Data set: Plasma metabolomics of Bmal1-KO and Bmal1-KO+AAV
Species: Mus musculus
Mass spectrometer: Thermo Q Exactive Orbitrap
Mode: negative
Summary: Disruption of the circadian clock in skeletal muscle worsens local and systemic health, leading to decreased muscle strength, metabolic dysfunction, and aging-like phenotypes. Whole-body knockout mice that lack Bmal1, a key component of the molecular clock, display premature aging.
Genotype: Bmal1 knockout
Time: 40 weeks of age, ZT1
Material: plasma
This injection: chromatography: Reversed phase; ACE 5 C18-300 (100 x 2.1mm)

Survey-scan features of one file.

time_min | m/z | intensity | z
6.69 | 218.103 | 2.0e7 | 1
6.71 | 182.046 | 3.3e6 | 1
6.86 | 174.956 | 1.1e6 | 1
6.87 | 188.986 | 1.9e7 | 1
6.87 | 254.114 | 1.9e6 | 1
6.94 | 179.035 | 1.1e6 | -
6.95 | 129.056 | 2.5e7 | 1
6.95 | 152.035 | 2.9e6 | 1
6.95 | 197.043 | 1.8e6 | 1
7.08 | 309.109 | 8.8e5 | 1
7.14 | 226.069 | 9.3e5 | 1
7.14 | 158.082 | 9.2e6 | 1
7.16 | 217.028 | 2.8e7 | 1
7.16 | 239.010 | 4.0e6 | 1
7.16 | 173.039 | 1.5e6 | 1
7.17 | 233.012 | 1.4e6 | 1
7.17 | 145.050 | 1.2e6 | 1
7.20 | 323.134 | 8.8e5 | 1
7.24 | 158.082 | 1.3e6 | 1
7.29 | 93.033 | 8.6e5 | -
7.30 | 240.978 | 1.8e6 | -
7.30 | 172.991 | 9.2e7 | 1
7.30 | 368.971 | 3.0e6 | 1
7.30 | 156.066 | 1.2e6 | 1
7.31 | 357.082 | 1.6e6 | 1
7.32 | 217.017 | 1.1e6 | 1
7.42 | 190.054 | 3.7e6 | 1
7.44 | 253.082 | 2.6e6 | 1
7.45 | 158.082 | 2.4e6 | 1
7.49 | 259.129 | 5.0e6 | 1
7.49 | 246.991 | 1.1e6 | 1
7.56 | 173.039 | 6.5e6 | 1
7.56 | 197.043 | 1.9e6 | 1
7.57 | 129.055 | 2.5e7 | 1
7.58 | 241.084 | 1.1e6 | 1
7.60 | 230.996 | 1.0e7 | 1
7.60 | 252.978 | 9.6e5 | 1
7.64 | 181.050 | 1.0e7 | 1
7.64 | 249.037 | 1.1e6 | 1
7.64 | 151.040 | 9.3e5 | 1
7.66 | 261.007 | 1.2e7 | 1
7.66 | 282.989 | 1.3e6 | 1
7.73 | 193.061 | 2.0e6 | 1
7.73 | 230.996 | 1.2e6 | 1
7.74 | 243.971 | 8.9e5 | 1
7.77 | 175.984 | 6.4e6 | 1
7.77 | 222.077 | 4.5e6 | 1
7.77 | 188.092 | 5.0e6 | 1
7.77 | 274.088 | 4.2e6 | 1
7.77 | 131.071 | 3.0e6 | 1
7.77 | 286.002 | 2.6e6 | 1
7.77 | 248.095 | 1.6e6 | 1
7.78 | 261.007 | 3.3e6 | 1
7.78 | 206.101 | 1.0e8 | 1
7.78 | 432.172 | 6.1e6 | 1
7.78 | 413.209 | 5.9e6 | 1
7.78 | 435.191 | 2.4e6 | 1
7.78 | 293.124 | 1.2e6 | 1
7.79 | 410.190 | 1.6e7 | 1
7.79 | 116.050 | 1.7e6 | -
7.79 | 205.095 | 1.3e6 | -
7.79 | 203.082 | 1.5e8 | 1
7.79 | 407.171 | 1.1e7 | 1
7.79 | 429.153 | 4.5e6 | 1
7.79 | 230.103 | 2.4e6 | 1
7.80 | 145.050 | 1.1e6 | 1
7.81 | 271.069 | 6.0e6 | 1
7.81 | 173.986 | 4.9e6 | 1
7.81 | 221.989 | 4.4e6 | 1
7.81 | 196.025 | 1.2e6 | 1
7.81 | 179.038 | 1.2e6 | 1
7.81 | 371.097 | 1.0e6 | 1
7.82 | 261.041 | 1.1e6 | 1
7.82 | 172.991 | 3.8e6 | -
7.82 | 160.842 | 2.1e6 | -
7.82 | 162.839 | 1.9e6 | -
7.82 | 215.032 | 9.7e5 | -
7.82 | 179.056 | 8.9e5 | 1
7.82 | 190.928 | 8.9e5 | 1
7.82 | 146.938 | 8.7e5 | -
7.85 | 269.066 | 3.2e6 | 1
7.91 | 247.028 | 8.8e5 | 1
7.93 | 169.014 | 1.0e7 | 1
7.93 | 125.024 | 1.5e6 | 1
7.93 | 293.114 | 2.7e6 | 1
7.99 | 258.991 | 1.4e6 | 1
8.01 | 131.071 | 9.2e6 | 1
8.01 | 199.058 | 1.3e6 | 1
8.03 | 251.067 | 1.7e6 | 1
8.04 | 336.072 | 1.6e7 | 1
8.04 | 159.066 | 2.5e6 | 1
8.04 | 358.054 | 2.3e6 | 1
8.08 | 319.139 | 1.1e6 | 1
8.09 | 259.072 | 1.1e6 | 1
8.11 | 206.045 | 1.4e6 | 1
8.12 | 275.023 | 1.1e6 | 1
8.12 | 308.098 | 1.1e6 | 1
8.13 | 178.051 | 7.7e7 | 1
8.13 | 246.038 | 4.9e6 | 1
8.13 | 134.061 | 1.2e6 | 1
8.13 | 357.108 | 1.1e6 | 1
8.13 | 379.090 | 2.3e6 | 1
8.17 | 222.026 | 5.4e6 | 1
8.19 | 239.997 | 5.1e6 | 1
8.19 | 131.071 | 4.8e6 | 1
8.22 | 253.082 | 2.3e6 | 1
8.22 | 245.012 | 5.5e6 | 1
8.23 | 308.077 | 3.8e6 | 1
8.24 | 172.098 | 3.0e6 | 1
8.24 | 242.996 | 9.0e5 | 1
8.27 | 79.956 | 9.1e5 | -
8.27 | 212.002 | 1.1e8 | 1
8.27 | 259.072 | 4.1e6 | 1
8.27 | 279.989 | 3.4e6 | 1
8.27 | 446.993 | 2.9e6 | 1
8.28 | 262.091 | 2.7e6 | 1
8.28 | 338.087 | 6.8e6 | 1
8.28 | 218.101 | 1.2e6 | 1
8.28 | 215.082 | 1.9e6 | 1
8.29 | 258.991 | 7.3e6 | 1
8.33 | 273.007 | 4.0e6 | 1
8.34 | 242.012 | 4.0e6 | 1
8.35 | 201.113 | 5.6e6 | 1
8.35 | 166.051 | 1.3e6 | 1
8.37 | 178.051 | 1.9e6 | -
8.38 | 165.019 | 3.4e6 | 1
8.43 | 172.098 | 2.0e7 | 1
8.43 | 240.085 | 1.9e6 | 1
8.47 | 192.066 | 1.1e7 | 1
8.47 | 260.053 | 1.2e6 | 1
8.48 | 204.069 | 2.7e6 | 1
8.48 | 181.054 | 2.5e6 | 1
8.51 | 184.097 | 1.7e6 | 1
8.51 | 216.030 | 1.1e6 | 1
8.52 | 190.928 | 1.4e6 | 1
8.52 | 146.938 | 1.3e6 | -
8.53 | 202.108 | 1.0e6 | 1
8.54 | 293.015 | 9.6e5 | 1
8.54 | 289.038 | 1.6e6 | 1
8.55 | 163.040 | 9.9e5 | 1
8.56 | 171.066 | 9.3e5 | 1
8.58 | 203.002 | 3.5e6 | 1
8.58 | 172.098 | 9.3e5 | 1
8.60 | 190.928 | 1.1e6 | 1
8.60 | 146.938 | 9.4e5 | -
8.62 | 202.108 | 1.5e6 | 1
8.64 | 190.051 | 2.8e6 | 1
8.69 | 165.055 | 1.3e6 | 1
8.70 | 172.098 | 5.8e6 | 1
8.70 | 232.082 | 6.7e7 | 1
8.70 | 158.009 | 1.3e7 | 1
8.70 | 300.069 | 3.2e6 | 1
8.70 | 487.154 | 9.0e5 | 1
8.71 | 187.007 | 2.3e7 | 1
8.72 | 283.082 | 3.8e6 | 1
8.72 | 181.054 | 2.0e6 | 1
8.75 | 151.040 | 3.4e6 | 1
8.75 | 173.082 | 3.2e6 | 1
8.75 | 107.050 | 8.8e5 | 1
8.76 | 121.029 | 1.5e6 | 1
8.77 | 190.928 | 1.4e6 | 1
8.77 | 146.938 | 1.3e6 | 1
8.77 | 336.072 | 1.0e6 | 1
8.77 | 160.842 | 8.6e5 | 1
8.79 | 249.088 | 9.8e5 | 1
8.82 | 209.045 | 1.1e7 | 1
8.82 | 277.032 | 1.5e6 | 1
8.89 | 329.027 | 1.4e6 | 1
8.89 | 153.019 | 1.2e7 | 1
8.91 | 217.108 | 1.4e6 | 1
8.93 | 165.055 | 3.3e6 | 1
8.96 | 206.082 | 7.2e6 | 1
9.05 | 231.077 | 1.9e6 | 1
9.07 | 222.023 | 1.6e6 | 1
9.08 | 236.092 | 2.0e6 | 1
9.09 | 253.017 | 6.3e6 | 1
9.13 | 163.040 | 4.1e6 | 1
9.23 | 206.082 | 2.7e6 | 1
9.27 | 190.928 | 1.7e6 | 1
9.27 | 146.938 | 1.6e6 | 1
9.27 | 160.842 | 1.6e6 | 1
9.27 | 170.871 | 9.0e5 | -
9.36 | 164.035 | 1.2e6 | 1
9.36 | 251.130 | 9.3e5 | 1
9.36 | 268.155 | 4.1e6 | 1
9.37 | 245.093 | 5.1e6 | 1
9.38 | 297.097 | 2.7e7 | 1
9.38 | 365.084 | 2.2e6 | 1
9.39 | 199.007 | 1.5e7 | 1
9.39 | 217.017 | 1.4e6 | 1
9.41 | 187.097 | 1.3e7 | 1
9.41 | 209.079 | 1.3e6 | 1
9.42 | 204.066 | 1.5e7 | 1
9.42 | 272.054 | 1.4e6 | 1
9.45 | 333.007 | 1.7e6 | 1
9.52 | 201.022 | 1.3e8 | 1
9.52 | 269.009 | 3.6e6 | 1
9.52 | 425.034 | 2.2e6 | 1
9.52 | 121.065 | 1.3e6 | 1
9.53 | 417.118 | 3.9e6 | 1
